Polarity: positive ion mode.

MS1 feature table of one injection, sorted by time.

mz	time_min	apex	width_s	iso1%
1064.6	111.14	3.5e5	16	-
551.8	112.10	3.1e5	18	-
444.3	112.20	3.1e5	27	-
551.6	112.25	3.3e5	74	-
852.0	112.25	2.2e5	49	-
461.3	112.39	3.6e5	86	-
873.4	112.39	2.4e5	26	44
849.0	112.39	2.3e5	57	-
883.3	112.39	1.9e5	34	-
882.3	112.52	3.1e5	43	-
851.0	112.52	3.0e5	46	-
531.3	112.52	2.6e5	51	49
453.3	112.52	2.4e5	98	-
766.3	112.52	2.4e5	65	71
873.1	112.52	2.2e5	40	47
550.6	112.52	2.1e5	43	-
1062.6	112.52	2.0e5	40	-
486.1	112.52	1.9e5	46	-
551.1	112.57	2.8e5	63	-
1064.4	112.57	2.4e5	45	52
857.5	112.67	3.7e5	26	64
621.2	112.67	3.0e5	20	-
858.0	112.81	3.7e5	12	-
844.6	112.81	2.6e5	59	-
652.0	112.86	1.9e5	28	-
648.6	112.96	2.3e5	34	-
515.1	113.06	2.6e5	89	-
622.0	113.10	1.9e5	49	-
388.3	114.22	2.0e5	68	40
403.5	114.37	3.5e5	50	-
415.2	117.18	3.0e5	99	27
433.1	117.28	3.4e5	154	21
431.5	118.59	2.7e5	48	-
1590.1	122.70	2.4e5	27	-
1592.8	122.70	2.1e5	23	-
1491.0	122.70	1.9e5	33	-
1699.4	122.75	2.7e5	30	-
1595.3	122.75	2.2e5	20	65
1586.8	122.81	2.1e5	43	-
1694.2	122.81	1.9e5	17	-
1696.7	122.92	2.3e5	26	77
1591.2	122.97	2.1e5	23	75
1489.3	123.03	2.3e5	39	-
386.2	123.51	3.4e5	32	-
1147.4	123.67	2.4e5	25	-
1161.6	123.98	2.0e5	13	-
488.2	124.09	2.4e5	18	-
413.4	124.09	2.2e5	21	-
443.3	124.09	2.2e5	25	-
459.5	124.14	2.8e5	33	-
803.6	124.18	2.0e5	43	-
786.2	124.28	2.9e5	17	-
956.7	124.42	2.8e5	17	-
531.9	124.42	2.1e5	18	56
366.3	124.47	1.9e5	67	-
458.3	124.67	2.5e5	50	-
360.2	124.67	2.0e5	67	-
410.1	124.72	2.0e5	39	-
627.7	124.77	3.1e5	27	-
462.2	124.77	2.2e5	83	-
526.4	124.77	1.9e5	26	-
430.2	124.82	2.4e5	33	-
551.9	124.82	2.1e5	18	-
474.0	124.82	1.9e5	21	-
411.2	124.82	1.9e5	56	-
551.2	124.82	1.8e5	21	-
431.3	124.87	1.9e5	71	-
479.2	124.92	4.0e5	45	-
440.4	124.92	2.5e5	90	-
576.1	124.92	2.4e5	30	-
437.8	124.92	2.3e5	25	-
573.9	124.92	1.8e5	27	-
484.5	124.97	3.7e5	21	-
416.1	124.97	3.3e5	21	-
528.4	124.97	2.8e5	33	-
369.3	124.97	2.4e5	44	-
424.7	124.97	2.3e5	27	-
469.2	124.97	1.9e5	46	-
403.4	124.97	1.9e5	44	-
553.3	125.02	3.3e5	15	-
631.9	125.02	2.8e5	29	-
388.3	125.02	2.8e5	18	-
367.2	125.02	2.8e5	24	-
550.6	125.02	2.6e5	26	-
552.4	125.02	2.1e5	36	-
572.1	125.02	1.8e5	45	-
656.5	125.07	3.0e5	46	-
356.4	125.07	3.0e5	68	-
562.6	125.07	2.5e5	14	-
437.3	125.07	2.4e5	32	-
409.0	125.07	2.3e5	32	-
364.3	125.11	2.8e5	67	-
404.2	125.11	2.6e5	25	-
427.2	125.11	2.4e5	50	-
691.9	125.11	2.1e5	29	-
449.6	125.11	2.0e5	25	-
698.4	125.11	2.0e5	25	-
670.1	125.11	2.0e5	50	-
361.2	125.16	3.7e5	17	-
471.4	125.16	3.6e5	10	-
